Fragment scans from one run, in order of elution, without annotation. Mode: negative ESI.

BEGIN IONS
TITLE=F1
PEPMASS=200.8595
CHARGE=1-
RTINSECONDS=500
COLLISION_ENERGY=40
59.014 16
99.926 100
200.860 70
END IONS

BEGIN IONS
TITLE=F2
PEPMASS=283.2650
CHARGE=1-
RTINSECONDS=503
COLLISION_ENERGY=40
283.191 1
283.265 100
283.342 1
283.355 1
END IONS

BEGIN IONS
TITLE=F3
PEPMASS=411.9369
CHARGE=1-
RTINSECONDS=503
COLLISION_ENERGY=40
59.014 100
112.841 24
235.974 36
408.261 29
END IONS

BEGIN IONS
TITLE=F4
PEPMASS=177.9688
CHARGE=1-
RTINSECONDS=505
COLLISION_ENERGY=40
59.014 100
90.924 5
91.921 4
END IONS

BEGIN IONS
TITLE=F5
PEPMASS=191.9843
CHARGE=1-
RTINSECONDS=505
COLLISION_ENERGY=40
59.014 100
107.926 6
END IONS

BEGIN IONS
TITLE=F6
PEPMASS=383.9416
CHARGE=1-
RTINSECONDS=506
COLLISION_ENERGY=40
59.014 100
111.069 14
149.138 19
235.975 28
END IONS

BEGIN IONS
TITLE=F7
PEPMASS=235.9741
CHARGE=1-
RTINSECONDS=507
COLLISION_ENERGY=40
59.014 100
191.985 8
235.974 5
END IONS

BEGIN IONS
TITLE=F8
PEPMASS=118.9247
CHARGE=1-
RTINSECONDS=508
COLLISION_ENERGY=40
92.994 1
99.926 2
101.924 8
101.931 2
118.925 100
END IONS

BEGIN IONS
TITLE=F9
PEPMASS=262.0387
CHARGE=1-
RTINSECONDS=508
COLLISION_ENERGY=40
130.017 98
131.014 100
172.949 17
218.033 22
262.041 35
END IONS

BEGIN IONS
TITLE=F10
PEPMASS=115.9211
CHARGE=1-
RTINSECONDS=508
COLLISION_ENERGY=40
99.926 42
115.921 100
END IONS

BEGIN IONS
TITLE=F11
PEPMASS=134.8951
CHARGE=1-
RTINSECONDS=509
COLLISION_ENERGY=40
56.036 1
99.926 6
134.895 100
END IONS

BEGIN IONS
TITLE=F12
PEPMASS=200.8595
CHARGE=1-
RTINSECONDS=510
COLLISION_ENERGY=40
59.014 14
99.926 100
200.860 72
END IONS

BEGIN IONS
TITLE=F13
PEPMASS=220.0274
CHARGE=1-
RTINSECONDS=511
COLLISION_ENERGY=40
80.155 9
88.006 11
92.368 9
151.940 9
220.027 100
END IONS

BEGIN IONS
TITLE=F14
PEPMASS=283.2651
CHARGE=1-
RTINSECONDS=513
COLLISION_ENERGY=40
283.169 1
283.265 100
283.340 1
END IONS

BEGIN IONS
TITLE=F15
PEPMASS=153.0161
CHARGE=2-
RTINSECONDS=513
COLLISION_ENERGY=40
55.996 7
69.799 7
73.806 8
87.581 7
124.977 8
133.010 100
149.128 7
153.016 25
183.933 8
241.187 8
END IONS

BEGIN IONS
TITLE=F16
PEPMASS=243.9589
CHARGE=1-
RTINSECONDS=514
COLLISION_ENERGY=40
77.933 13
141.929 36
142.925 100
211.169 14
225.161 13
234.115 14
243.958 60
END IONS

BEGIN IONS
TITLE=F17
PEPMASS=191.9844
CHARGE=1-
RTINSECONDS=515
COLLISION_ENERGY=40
59.014 100
107.926 6
END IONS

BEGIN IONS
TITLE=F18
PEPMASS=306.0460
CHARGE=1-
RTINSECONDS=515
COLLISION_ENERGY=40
63.259 89
69.019 99
79.150 85
79.838 90
81.041 95
87.667 83
134.334 86
183.634 100
END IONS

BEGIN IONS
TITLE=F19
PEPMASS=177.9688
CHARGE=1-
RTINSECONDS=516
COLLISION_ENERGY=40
59.014 100
90.924 6
END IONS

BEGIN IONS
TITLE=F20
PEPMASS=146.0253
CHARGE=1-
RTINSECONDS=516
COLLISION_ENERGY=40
53.144 7
146.025 100
END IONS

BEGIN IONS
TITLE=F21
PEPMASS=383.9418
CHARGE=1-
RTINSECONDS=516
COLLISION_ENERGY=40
59.014 100
126.114 18
153.844 17
235.973 25
END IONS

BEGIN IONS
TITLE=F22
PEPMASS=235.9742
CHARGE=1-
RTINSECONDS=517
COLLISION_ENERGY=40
59.014 100
191.985 8
235.974 5
END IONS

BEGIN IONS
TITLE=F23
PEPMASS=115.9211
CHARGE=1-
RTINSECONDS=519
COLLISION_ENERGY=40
99.926 42
115.921 100
END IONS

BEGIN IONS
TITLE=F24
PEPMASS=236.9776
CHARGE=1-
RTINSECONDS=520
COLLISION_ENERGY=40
59.014 100
60.017 8
150.935 4
209.949 5
END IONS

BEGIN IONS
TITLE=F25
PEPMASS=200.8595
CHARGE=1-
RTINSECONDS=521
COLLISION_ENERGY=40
59.014 13
99.926 100
200.860 70
END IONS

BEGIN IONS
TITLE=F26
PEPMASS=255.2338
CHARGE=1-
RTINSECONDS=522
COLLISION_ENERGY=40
227.030 1
255.234 100
END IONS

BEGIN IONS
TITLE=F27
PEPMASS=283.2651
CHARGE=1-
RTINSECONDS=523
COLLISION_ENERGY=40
70.816 1
283.265 100
END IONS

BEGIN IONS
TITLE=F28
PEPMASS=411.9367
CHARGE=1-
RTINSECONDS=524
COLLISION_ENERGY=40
59.014 100
197.252 36
235.975 52
302.295 35
337.684 39
349.924 36
END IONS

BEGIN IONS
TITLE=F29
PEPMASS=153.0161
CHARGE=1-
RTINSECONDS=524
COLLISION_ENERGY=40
59.992 6
120.896 9
128.051 8
133.010 100
153.017 17
END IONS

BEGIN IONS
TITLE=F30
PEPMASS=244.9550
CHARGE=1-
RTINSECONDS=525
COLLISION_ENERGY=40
55.448 7
62.513 7
67.809 7
70.386 7
114.174 8
142.925 100
244.955 45
END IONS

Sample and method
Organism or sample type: Mus musculus
Instrument: Thermo Q Exactive HF hybrid Orbitrap
Strain: C57 (wild-type control for Shank3b)
Material: anterior cingulate cortex
Genotype: wild type
Sample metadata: sample source: Anterior Cingulate Cortex
Project: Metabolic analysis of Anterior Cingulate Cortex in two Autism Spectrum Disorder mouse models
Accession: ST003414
